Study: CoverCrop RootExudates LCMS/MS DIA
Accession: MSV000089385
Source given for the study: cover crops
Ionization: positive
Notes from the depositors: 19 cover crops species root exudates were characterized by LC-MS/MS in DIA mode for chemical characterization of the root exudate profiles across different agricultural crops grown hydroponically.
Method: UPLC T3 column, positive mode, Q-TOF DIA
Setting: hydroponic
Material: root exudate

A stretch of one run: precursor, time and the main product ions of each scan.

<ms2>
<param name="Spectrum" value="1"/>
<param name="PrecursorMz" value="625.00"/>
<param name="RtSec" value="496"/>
<mz_values>77.039 84.960 91.055 105.034 163.112 191.108 201.047 279.095 314.284 316.301 326.286 328.301 337.105 337.237 338.109 339.179 343.152 401.173 402.176 411.199 412.203 511.340</mz_values>
<intensity_values>4.7 6.0 3.8 6.3 5.1 3.6 5.7 6.3 6.7 3.5 4.9 5.1 42.9 7.4 7.7 7.4 3.8 16.7 3.4 100.0 19.1 3.5</intensity_values>
</ms2>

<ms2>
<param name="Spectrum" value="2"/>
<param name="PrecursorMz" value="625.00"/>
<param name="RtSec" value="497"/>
<mz_values>84.960 91.055 105.034 163.111 201.046 208.170 248.202 279.094 314.284 316.300 326.284 328.300 337.105 337.236 338.108 339.178 343.151 401.173 402.176 411.199 412.203 511.339</mz_values>
<intensity_values>6.7 5.2 4.6 5.5 7.3 5.9 5.1 7.2 8.3 4.2 6.0 6.4 33.2 11.8 5.0 12.5 3.9 27.7 5.9 100.0 18.7 5.0</intensity_values>
</ms2>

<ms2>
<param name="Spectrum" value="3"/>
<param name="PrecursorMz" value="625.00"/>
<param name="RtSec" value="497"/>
<mz_values>84.960 91.054 163.113 201.047 208.170 248.203 279.094 314.285 316.300 326.283 328.299 335.219 337.105 337.235 339.178 343.152 401.172 402.176 411.199 412.202 497.236 511.339</mz_values>
<intensity_values>10.0 5.6 6.0 9.1 6.0 6.2 9.9 11.6 5.5 8.6 8.2 4.5 20.4 19.8 21.6 4.7 41.8 9.3 100.0 18.2 6.9 7.9</intensity_values>
</ms2>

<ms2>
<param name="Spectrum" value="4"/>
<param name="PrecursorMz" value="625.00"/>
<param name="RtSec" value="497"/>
<mz_values>84.960 91.054 95.086 201.047 210.087 248.201 279.093 314.284 316.300 326.284 328.300 337.105 337.235 339.179 401.172 402.177 411.199 412.202 447.273 497.236 511.338 573.303</mz_values>
<intensity_values>13.2 7.7 6.4 15.1 8.9 9.8 14.3 14.6 7.2 13.6 14.0 14.1 24.8 42.0 57.1 12.7 100.0 19.3 6.7 18.8 9.1 8.3</intensity_values>
</ms2>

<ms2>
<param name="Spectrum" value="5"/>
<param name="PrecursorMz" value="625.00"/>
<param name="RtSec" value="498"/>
<mz_values>84.960 91.054 201.046 210.087 248.201 279.094 314.285 316.299 326.284 328.299 335.221 337.236 339.178 401.173 402.177 411.199 412.202 447.272 485.252 497.235 511.339 573.304</mz_values>
<intensity_values>17.7 9.2 15.4 17.4 10.4 15.1 18.3 8.7 14.6 19.8 7.6 23.1 49.9 51.2 12.3 100.0 17.8 9.4 15.7 33.0 12.0 16.8</intensity_values>
</ms2>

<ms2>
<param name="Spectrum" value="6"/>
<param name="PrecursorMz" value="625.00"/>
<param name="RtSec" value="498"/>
<mz_values>84.960 91.055 201.047 210.086 248.201 279.094 314.284 315.157 316.301 326.284 328.300 337.236 339.178 401.172 411.199 412.202 447.274 485.251 497.235 498.241 511.340 573.303</mz_values>
<intensity_values>15.7 9.2 15.9 21.7 9.3 16.9 18.3 8.1 9.6 14.2 21.2 15.7 42.5 28.5 100.0 18.4 9.4 27.2 42.1 9.9 11.4 21.0</intensity_values>
</ms2>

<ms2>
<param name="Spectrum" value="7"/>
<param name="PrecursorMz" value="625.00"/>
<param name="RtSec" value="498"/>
<mz_values>84.960 91.054 201.047 210.086 248.201 279.093 314.284 315.157 316.300 326.284 328.300 337.235 339.178 401.173 411.199 412.202 485.250 486.255 497.236 498.240 511.338 573.304</mz_values>
<intensity_values>12.9 7.5 11.6 22.1 8.9 14.4 13.4 10.9 8.2 13.0 18.5 7.5 27.1 12.1 100.0 19.2 32.7 7.5 42.0 9.6 7.4 16.6</intensity_values>
</ms2>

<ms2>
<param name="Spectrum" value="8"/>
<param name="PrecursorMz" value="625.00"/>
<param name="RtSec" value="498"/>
<mz_values>84.960 91.054 131.086 201.047 210.086 248.202 279.093 314.285 315.157 316.300 326.284 328.300 339.178 411.199 412.203 423.201 455.353 485.251 486.254 497.236 498.240 573.302</mz_values>
<intensity_values>11.7 7.3 7.0 11.0 19.6 6.6 10.8 12.0 13.8 7.5 11.3 15.9 17.5 100.0 20.3 7.4 7.3 32.9 7.2 39.6 8.3 10.7</intensity_values>
</ms2>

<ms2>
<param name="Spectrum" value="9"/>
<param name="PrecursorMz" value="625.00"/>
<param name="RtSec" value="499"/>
<mz_values>84.960 91.054 131.086 201.046 210.087 279.094 314.285 315.157 316.299 326.285 328.300 339.178 411.199 412.203 423.200 444.331 455.352 485.251 486.256 497.236 498.240 573.304</mz_values>
<intensity_values>11.7 7.8 7.6 10.0 20.7 12.2 11.5 16.8 6.8 10.2 16.1 11.7 100.0 19.6 9.0 7.5 10.7 28.9 7.7 41.0 8.9 7.7</intensity_values>
</ms2>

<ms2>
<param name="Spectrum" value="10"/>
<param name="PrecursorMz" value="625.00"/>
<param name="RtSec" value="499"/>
<mz_values>84.960 91.054 131.086 201.047 210.087 248.201 279.093 314.284 315.156 316.299 326.285 328.300 335.220 339.179 411.198 412.203 423.199 444.330 455.353 485.251 497.236 498.240</mz_values>
<intensity_values>12.5 8.9 8.7 12.5 21.1 6.9 12.3 11.9 19.3 6.9 10.7 16.6 8.2 10.8 100.0 20.2 10.7 9.2 11.8 23.5 42.8 9.8</intensity_values>
</ms2>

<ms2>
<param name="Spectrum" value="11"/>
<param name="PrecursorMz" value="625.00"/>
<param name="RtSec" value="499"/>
<mz_values>84.960 91.055 131.086 201.046 210.086 248.202 279.094 314.284 315.156 316.300 326.284 328.300 335.219 381.261 411.199 412.202 423.199 444.331 455.352 485.251 497.236 498.240</mz_values>
<intensity_values>14.0 9.2 9.2 13.1 24.1 8.0 13.2 14.4 18.1 9.0 12.0 20.3 8.0 7.9 100.0 18.9 12.9 8.2 8.6 16.1 51.7 11.9</intensity_values>
</ms2>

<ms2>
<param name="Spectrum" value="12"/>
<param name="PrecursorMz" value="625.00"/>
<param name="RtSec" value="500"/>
<mz_values>84.960 91.054 95.086 201.047 210.087 248.202 279.093 314.284 315.157 316.300 326.285 328.300 335.219 381.261 411.199 412.203 417.282 423.199 423.361 485.253 497.237 498.241</mz_values>
<intensity_values>17.9 10.2 9.3 18.7 32.0 11.3 15.6 16.9 17.6 14.0 16.8 22.8 10.2 17.4 100.0 20.2 12.5 15.1 20.8 10.0 63.9 15.1</intensity_values>
</ms2>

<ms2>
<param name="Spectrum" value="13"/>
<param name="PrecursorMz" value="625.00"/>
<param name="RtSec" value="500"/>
<mz_values>84.960 201.046 210.087 279.094 314.284 316.301 326.284 328.299 335.219 381.261 411.199 412.203 417.282 423.200 423.362 424.364 469.366 497.236 498.240 505.237 581.381 617.331</mz_values>
<intensity_values>23.8 22.6 39.8 25.0 26.3 19.6 19.9 31.1 15.4 33.3 100.0 17.6 20.1 14.7 60.3 16.8 22.0 88.6 19.0 22.1 24.0 20.2</intensity_values>
</ms2>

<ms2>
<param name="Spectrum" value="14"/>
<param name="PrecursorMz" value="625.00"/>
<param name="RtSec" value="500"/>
<mz_values>84.960 91.054 201.047 210.086 279.093 314.284 316.299 326.284 328.300 381.260 405.351 411.199 417.281 423.362 424.366 469.367 497.236 498.240 505.236 505.738 581.383 617.329</mz_values>
<intensity_values>24.5 14.9 22.2 46.1 22.3 26.6 21.0 20.5 32.1 34.2 17.4 72.4 18.1 96.9 28.6 41.5 100.0 21.4 35.9 18.3 39.0 37.1</intensity_values>
</ms2>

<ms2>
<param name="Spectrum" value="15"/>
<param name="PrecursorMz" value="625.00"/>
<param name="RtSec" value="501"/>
<mz_values>84.960 201.047 210.087 279.095 314.285 316.300 326.285 328.300 381.261 405.352 411.199 423.362 424.366 469.367 470.371 497.237 498.240 505.236 505.739 581.382 582.388 617.330</mz_values>
<intensity_values>20.8 21.5 44.2 22.7 22.9 15.8 17.7 25.4 27.2 20.2 47.4 100.0 27.0 41.3 13.0 92.3 20.9 36.5 18.1 39.5 14.6 41.1</intensity_values>
</ms2>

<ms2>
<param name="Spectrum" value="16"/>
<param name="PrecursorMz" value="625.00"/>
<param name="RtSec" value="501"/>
<mz_values>84.960 201.046 210.086 279.094 314.284 316.300 326.285 328.300 331.311 381.261 405.351 411.199 423.361 424.365 469.367 497.236 498.240 505.238 505.738 529.277 581.383 617.329</mz_values>
<intensity_values>16.1 19.0 44.1 17.4 17.6 12.4 16.2 24.4 11.8 18.8 15.0 33.7 76.7 21.3 33.3 100.0 23.6 31.6 14.0 25.6 31.3 40.3</intensity_values>
</ms2>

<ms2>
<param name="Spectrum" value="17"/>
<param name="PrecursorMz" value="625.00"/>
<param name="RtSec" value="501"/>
<mz_values>84.960 110.034 167.154 201.046 210.086 279.094 314.285 326.284 328.300 331.311 381.261 411.199 423.362 424.365 469.368 497.236 498.240 505.236 505.740 529.277 581.383 617.329</mz_values>
<intensity_values>13.5 11.4 13.3 14.5 45.2 13.9 12.7 11.6 18.1 33.8 10.3 25.0 45.0 11.6 18.7 100.0 22.7 17.0 10.1 35.0 18.5 24.4</intensity_values>
</ms2>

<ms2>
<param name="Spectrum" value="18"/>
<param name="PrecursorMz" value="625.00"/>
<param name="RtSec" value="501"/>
<mz_values>84.960 110.034 167.154 201.047 210.086 249.233 279.093 314.284 326.285 328.300 331.311 332.314 339.179 411.199 423.361 497.236 498.240 505.236 529.277 530.280 581.382 617.329</mz_values>
<intensity_values>13.4 12.2 28.0 10.9 47.1 17.6 11.9 10.5 10.0 14.8 64.8 15.0 9.8 19.6 24.5 100.0 21.2 9.7 47.5 11.3 9.7 13.7</intensity_values>
</ms2>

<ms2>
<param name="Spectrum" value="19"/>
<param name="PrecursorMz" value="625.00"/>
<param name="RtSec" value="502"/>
<mz_values>84.960 110.034 167.154 201.046 210.087 249.233 279.094 309.131 311.148 314.284 326.284 328.300 331.311 332.315 339.179 351.182 411.199 423.362 497.236 498.240 529.277 530.280</mz_values>
<intensity_values>10.1 10.7 38.6 9.9 43.9 24.2 9.8 8.4 8.0 9.5 8.1 13.5 94.3 19.1 10.7 8.5 18.4 12.2 100.0 21.8 48.0 13.9</intensity_values>
</ms2>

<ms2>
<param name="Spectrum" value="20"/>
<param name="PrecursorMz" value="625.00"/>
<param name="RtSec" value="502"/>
<mz_values>84.960 110.034 167.154 201.047 210.087 249.233 279.094 300.289 314.283 326.284 327.168 328.300 331.311 332.314 339.178 351.180 411.199 423.199 497.236 498.239 529.277 530.282</mz_values>
<intensity_values>10.0 10.0 37.0 10.4 40.0 26.7 11.5 11.9 8.2 8.6 10.5 11.3 100.0 21.9 12.9 8.3 17.6 7.4 91.7 20.4 43.1 11.8</intensity_values>
</ms2>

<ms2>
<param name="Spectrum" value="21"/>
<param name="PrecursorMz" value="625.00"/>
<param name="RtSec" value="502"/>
<mz_values>84.960 167.154 201.047 210.086 249.232 279.093 300.288 314.284 316.300 326.284 327.167 328.300 331.311 332.314 339.178 351.180 411.198 423.199 497.236 498.239 529.276 530.281</mz_values>
<intensity_values>10.9 40.2 12.0 39.6 25.9 12.2 13.6 11.7 8.6 9.0 18.5 15.2 100.0 20.9 15.8 9.3 17.8 11.1 95.1 21.7 38.2 10.2</intensity_values>
</ms2>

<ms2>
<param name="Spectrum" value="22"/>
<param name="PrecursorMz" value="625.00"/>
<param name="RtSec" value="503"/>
<mz_values>84.960 167.154 201.047 210.087 249.232 279.094 300.288 314.284 316.299 326.284 327.168 328.301 331.311 332.314 339.178 347.125 411.199 412.320 423.200 497.236 498.240 529.277</mz_values>
<intensity_values>14.8 33.7 15.5 37.8 22.4 16.8 17.7 16.2 13.6 11.8 29.3 17.6 91.2 19.4 21.0 9.7 17.3 19.4 14.6 100.0 21.8 31.0</intensity_values>
</ms2>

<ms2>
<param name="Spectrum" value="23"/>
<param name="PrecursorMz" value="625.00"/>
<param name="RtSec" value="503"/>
<mz_values>84.960 91.055 201.047 210.086 256.170 279.094 300.288 314.285 316.299 326.285 327.168 328.300 331.311 339.179 381.261 411.200 412.321 413.324 423.199 429.188 497.236 498.239</mz_values>
<intensity_values>23.5 15.7 26.5 24.1 30.0 26.5 16.3 23.5 19.6 18.3 39.6 27.6 38.5 22.6 17.4 18.3 100.0 28.0 20.3 58.3 84.2 15.6</intensity_values>
</ms2>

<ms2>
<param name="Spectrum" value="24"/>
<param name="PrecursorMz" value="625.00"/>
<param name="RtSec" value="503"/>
<mz_values>84.960 173.059 201.047 210.087 256.170 279.094 314.284 316.300 320.259 327.168 328.299 339.180 381.260 411.199 412.321 413.324 423.200 429.189 430.193 497.236 573.304 621.418</mz_values>
<intensity_values>12.4 11.9 13.7 9.8 22.1 14.2 12.6 10.1 10.0 16.5 15.0 11.1 14.2 11.4 69.3 19.4 10.7 100.0 23.3 36.7 11.4 12.5</intensity_values>
</ms2>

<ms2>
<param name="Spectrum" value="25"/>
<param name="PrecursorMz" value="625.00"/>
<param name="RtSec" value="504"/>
<mz_values>84.960 105.034 173.060 201.047 210.087 256.170 279.094 314.284 316.300 326.284 328.299 339.179 381.261 411.199 412.321 413.324 423.201 429.188 430.192 497.236 573.303 621.416</mz_values>
<intensity_values>5.6 5.0 9.6 5.3 4.5 11.1 5.3 5.3 4.1 4.0 6.7 4.5 8.8 5.2 27.5 7.0 4.3 100.0 23.8 13.5 10.8 5.8</intensity_values>
</ms2>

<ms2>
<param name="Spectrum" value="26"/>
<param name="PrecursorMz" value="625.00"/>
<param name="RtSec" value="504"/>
<mz_values>84.960 105.034 173.060 201.047 210.087 256.170 279.094 314.284 316.301 328.300 381.261 411.199 412.321 413.324 429.188 429.398 430.192 431.195 497.236 573.303 574.307 621.417</mz_values>
<intensity_values>2.8 4.2 9.5 3.1 2.6 5.6 3.0 2.5 2.2 3.4 6.0 2.8 10.0 2.8 100.0 2.8 22.8 3.1 8.2 10.4 3.4 3.4</intensity_values>
</ms2>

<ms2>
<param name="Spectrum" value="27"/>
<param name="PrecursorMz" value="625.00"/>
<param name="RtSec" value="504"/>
<mz_values>105.034 135.081 173.060 207.066 210.087 256.170 328.300 381.261 412.321 429.188 429.398 430.192 431.196 497.235 573.303 574.306 621.416</mz_values>
<intensity_values>4.3 2.0 10.1 2.1 2.2 2.9 2.4 4.2 3.8 100.0 3.4 24.0 3.5 5.9 10.2 3.2 2.7</intensity_values>
</ms2>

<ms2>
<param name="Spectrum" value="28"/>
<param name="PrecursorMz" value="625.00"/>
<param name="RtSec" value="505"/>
<mz_values>105.034 135.080 173.060 207.065 210.086 328.300 381.260 429.188 429.397 430.191 431.194 497.236 573.303 574.306 621.416</mz_values>
<intensity_values>4.9 2.0 10.2 2.2 2.1 2.1 2.9 100.0 3.8 24.1 3.3 5.5 10.1 3.1 2.7</intensity_values>
</ms2>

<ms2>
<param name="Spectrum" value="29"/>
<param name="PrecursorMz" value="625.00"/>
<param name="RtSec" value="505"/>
<mz_values>105.033 135.081 173.060 207.065 210.087 328.300 429.189 429.398 430.192 431.194 497.236 573.303 574.307 621.418</mz_values>
<intensity_values>4.8 2.3 10.6 2.5 2.6 2.2 100.0 3.9 24.9 3.6 6.1 9.1 2.7 3.1</intensity_values>
</ms2>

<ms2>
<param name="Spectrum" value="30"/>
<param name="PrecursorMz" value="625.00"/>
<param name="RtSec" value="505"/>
<mz_values>105.034 135.081 173.060 207.066 210.086 265.110 328.300 429.188 429.397 430.191 431.195 497.235 573.303 574.307 621.417</mz_values>
<intensity_values>4.8 2.3 10.4 2.6 3.4 2.0 2.2 100.0 3.8 23.8 3.7 8.4 8.0 2.5 3.9</intensity_values>
</ms2>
